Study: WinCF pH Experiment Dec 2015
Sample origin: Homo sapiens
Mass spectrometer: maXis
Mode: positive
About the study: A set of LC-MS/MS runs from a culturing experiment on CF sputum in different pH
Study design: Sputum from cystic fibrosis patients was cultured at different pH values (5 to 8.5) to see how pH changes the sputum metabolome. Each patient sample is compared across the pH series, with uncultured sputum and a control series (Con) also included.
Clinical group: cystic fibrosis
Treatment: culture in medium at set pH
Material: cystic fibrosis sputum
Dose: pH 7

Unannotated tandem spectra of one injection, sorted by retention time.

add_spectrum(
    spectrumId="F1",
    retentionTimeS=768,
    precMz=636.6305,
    ions=[(181.0923,10),(252.2698,13),(264.2664,100),(265.2707,38),(268.2986,24),(282.2759,25),(522.5709,15),(634.5820,12),(634.7288,10),(634.7789,14)]
)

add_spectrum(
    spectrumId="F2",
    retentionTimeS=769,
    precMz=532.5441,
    ions=[(122.0922,7),(124.0948,8),(268.2982,8),(270.3081,8),(284.2878,14),(286.3436,8),(289.2506,7),(529.5403,13),(530.4976,11),(532.5452,100)]
)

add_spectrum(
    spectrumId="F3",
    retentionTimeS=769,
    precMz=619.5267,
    ions=[(111.1115,17),(264.2675,25),(307.2624,23),(313.2800,19),(363.2820,18),(510.5756,18),(522.5530,20),(616.5780,39),(617.5723,28),(619.5247,100)]
)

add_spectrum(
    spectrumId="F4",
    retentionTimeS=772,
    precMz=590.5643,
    ions=[(166.0935,16),(254.2787,14),(308.2905,100),(309.2960,28),(325.3180,59),(326.3239,14),(587.4951,16),(587.6175,13),(588.4796,14),(590.5661,44)]
)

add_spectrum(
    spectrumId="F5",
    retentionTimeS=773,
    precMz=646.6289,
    ions=[(177.1540,8),(193.1212,9),(252.2690,23),(264.2670,100),(282.2749,17),(292.3029,8),(494.5668,9),(580.7151,8),(644.6116,14),(646.6257,41)]
)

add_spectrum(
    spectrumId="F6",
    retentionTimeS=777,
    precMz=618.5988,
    ions=[(262.2563,14),(284.2902,21),(307.2805,12),(308.2849,12),(325.1266,13),(487.4684,14),(613.9437,13),(615.5724,13),(616.5816,28),(618.5983,100)]
)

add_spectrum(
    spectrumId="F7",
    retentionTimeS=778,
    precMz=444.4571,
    ions=[(85.0624,17),(111.0908,17),(124.0906,18),(132.0991,18),(301.1290,17),(306.2255,20),(358.2173,18),(399.2414,16),(442.4054,16),(444.4568,100)]
)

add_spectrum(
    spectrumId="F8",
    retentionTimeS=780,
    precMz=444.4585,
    ions=[(118.0951,12),(134.0712,12),(135.1182,13),(136.0881,12),(183.1987,11),(269.3080,13),(328.0830,15),(400.2943,12),(401.2335,12),(444.4571,100)]
)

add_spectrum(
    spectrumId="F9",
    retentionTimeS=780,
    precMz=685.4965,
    ions=[(119.0950,12),(494.5645,19),(547.4724,19),(617.5153,100),(618.5106,23),(619.5337,16),(682.5969,15),(683.5825,13),(683.6207,18),(683.7345,11)]
)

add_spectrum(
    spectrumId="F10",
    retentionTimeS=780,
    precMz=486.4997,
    ions=[(254.2837,15),(255.2870,17),(258.2770,15),(259.2798,18),(282.3195,12),(286.3097,9),(465.5148,14),(483.5309,100),(484.5340,78),(486.5024,48)]
)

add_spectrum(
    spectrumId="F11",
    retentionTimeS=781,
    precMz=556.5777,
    ions=[(254.2790,28),(268.2724,11),(268.2992,14),(275.1885,14),(282.3066,15),(283.3158,13),(286.3055,13),(315.3289,16),(554.5636,100),(556.5742,50)]
)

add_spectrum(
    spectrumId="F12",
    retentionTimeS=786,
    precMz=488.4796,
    ions=[(147.0029,21),(209.0788,21),(255.2909,21),(260.1737,22),(310.3119,18),(343.1443,24),(349.1841,24),(468.5489,19),(486.5004,100),(488.4852,58)]
)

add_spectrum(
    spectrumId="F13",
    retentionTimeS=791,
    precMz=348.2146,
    ions=[(148.0876,56),(149.0894,20),(165.1123,28),(174.0704,12),(189.1168,12),(204.1019,12),(206.1409,32),(230.1400,100),(231.1373,21),(248.1475,17)]
)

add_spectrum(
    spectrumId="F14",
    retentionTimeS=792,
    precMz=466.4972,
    ions=[(145.1026,11),(147.0800,10),(176.0611,17),(211.1447,10),(255.0590,11),(270.2903,12),(347.1401,11),(388.1803,11),(448.4836,11),(466.4947,100)]
)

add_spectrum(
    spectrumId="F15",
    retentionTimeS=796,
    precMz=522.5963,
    ions=[(141.1548,3),(169.0966,3),(184.0712,6),(213.1077,3),(270.3143,5),(360.2359,3),(398.8908,3),(417.2985,3),(520.5704,6),(522.5966,100)]
)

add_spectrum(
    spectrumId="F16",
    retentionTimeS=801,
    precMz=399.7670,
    ions=[(184.0728,100),(256.0017,39),(313.2001,70),(319.1913,45),(320.2011,36),(321.2052,55),(329.2211,26),(337.2020,56),(339.2180,69),(388.7522,31)]
)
